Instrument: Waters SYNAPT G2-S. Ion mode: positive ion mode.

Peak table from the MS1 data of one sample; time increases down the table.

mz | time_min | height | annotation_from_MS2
761.5898 | 6.86 | 2.0e3 |
255.0911 | 6.92 | 1.9e5 |
211.1016 | 6.92 | 3.9e4 |
293.0466 | 6.92 | 3.1e4 |
126.0919 | 6.92 | 2.5e4 |
257.0875 | 6.92 | 7.7e3 |
205.9782 | 6.92 | 6.9e3 |
301.1438 | 6.92 | 6.2e3 |
277.0722 | 6.92 | 5.0e3 |
152.0282 | 6.92 | 4.5e3 |
230.0702 | 6.92 | 4.4e3 |
208.0140 | 6.92 | 3.2e3 |
214.0928 | 6.92 | 2.5e3 |
276.1794 | 6.92 | 2.5e3 |
323.1257 | 6.92 | 2.3e3 |
176.0660 | 6.92 | 2.3e3 |
249.0587 | 6.92 | 1.9e3 |
192.0403 | 6.92 | 1.9e3 |
244.0791 | 7.00 | 1.4e4 |
260.0529 | 7.00 | 1.1e4 |
138.0554 | 7.00 | 6.6e3 |
144.1024 | 7.05 | 1.8e5 |
182.0581 | 7.05 | 1.0e4 |
166.0844 | 7.05 | 4.3e3 |
104.1075 | 7.13 | 1.1e5 |
156.0425 | 7.27 | 5.4e4 |
140.0687 | 7.27 | 2.9e4 |
257.1472 | 7.27 | 1.9e4 | C10H22N2NaO4+
273.1209 | 7.27 | 7.5e3 |
218.1387 | 7.27 | 7.1e3 |
235.1649 | 7.27 | 4.8e3 | C10H23N2O4+
153.0409 | 7.27 | 4.6e3 |
112.0528 | 7.27 | 4.6e3 |
220.1181 | 7.27 | 4.4e3 |
216.0542 | 7.27 | 4.2e3 |
118.0870 | 7.33 | 7.0e5 |
152.0572 | 7.33 | 1.6e4 |
135.0304 | 7.33 | 2.4e3 |
228.9524 | 7.33 | 2.0e3 |
202.1075 | 7.33 | 2.0e3 |
133.0323 | 7.46 | 2.8e3 |
171.0766 | 7.46 | 2.6e3 |
799.2449 | 7.60 | 5.4e3 |
195.0354 | 7.60 | 3.7e3 |
176.1646 | 7.66 | 3.1e4 |
141.0485 | 7.74 | 4.0e3 |
178.1439 | 7.74 | 2.1e3 |
276.1801 | 7.80 | 1.3e4 |
318.1904 | 7.80 | 1.3e4 |
200.1218 | 7.80 | 8.3e3 |
146.1178 | 7.80 | 2.0e3 |
244.1106 | 7.80 | 2.0e3 |
132.1023 | 7.85 | 1.4e4 |
137.0713 | 7.85 | 7.6e3 |
178.0434 | 7.85 | 3.4e3 |
138.0554 | 7.93 | 1.0e5 |
281.1060 | 7.93 | 1.6e4 |
120.1023 | 7.93 | 1.3e4 |
237.1168 | 7.93 | 9.8e3 |
102.0919 | 7.93 | 5.7e3 |
148.0972 | 7.93 | 3.9e3 |
134.1177 | 7.93 | 3.7e3 |
270.1331 | 7.93 | 3.2e3 |
262.1646 | 7.99 | 1.1e5 |
174.1127 | 7.99 | 2.6e4 |
122.0717 | 7.99 | 1.6e4 |
144.0482 | 7.99 | 1.3e4 |
212.1030 | 7.99 | 6.7e3 |
265.1111 | 7.99 | 5.3e3 |
163.9690 | 7.99 | 3.9e3 |
185.9597 | 7.99 | 2.7e3 |
204.1231 | 8.07 | 2.7e5 |
145.0499 | 8.07 | 2.7e4 |
141.0662 | 8.07 | 1.6e4 |
288.9850 | 8.07 | 8.1e3 |
811.0274 | 8.07 | 5.3e3 |
311.1171 | 8.07 | 3.9e3 |
281.0491 | 8.07 | 3.4e3 |
795.0542 | 8.07 | 2.3e3 |
686.0129 | 8.07 | 1.9e3 |
160.0971 | 8.13 | 1.8e4 |
136.0760 | 8.13 | 1.5e4 |
414.0020 | 8.13 | 1.5e4 |
119.0496 | 8.13 | 1.0e4 |
123.0444 | 8.13 | 9.0e3 |
165.0547 | 8.13 | 7.4e3 |
163.9779 | 8.13 | 7.2e3 |
182.0813 | 8.13 | 5.2e3 |
148.0043 | 8.13 | 5.0e3 |
320.2055 | 8.13 | 2.6e3 |
273.0049 | 8.13 | 2.4e3 |
243.1004 | 8.13 | 2.1e3 |
126.0224 | 8.21 | 1.4e5 |
773.0731 | 8.21 | 2.8e4 |
251.0361 | 8.21 | 2.4e4 |
108.0118 | 8.21 | 2.2e4 |
376.0498 | 8.21 | 1.9e4 |
501.0639 | 8.21 | 1.9e4 |
626.0777 | 8.21 | 1.4e4 |
539.0195 | 8.21 | 9.6e3 |
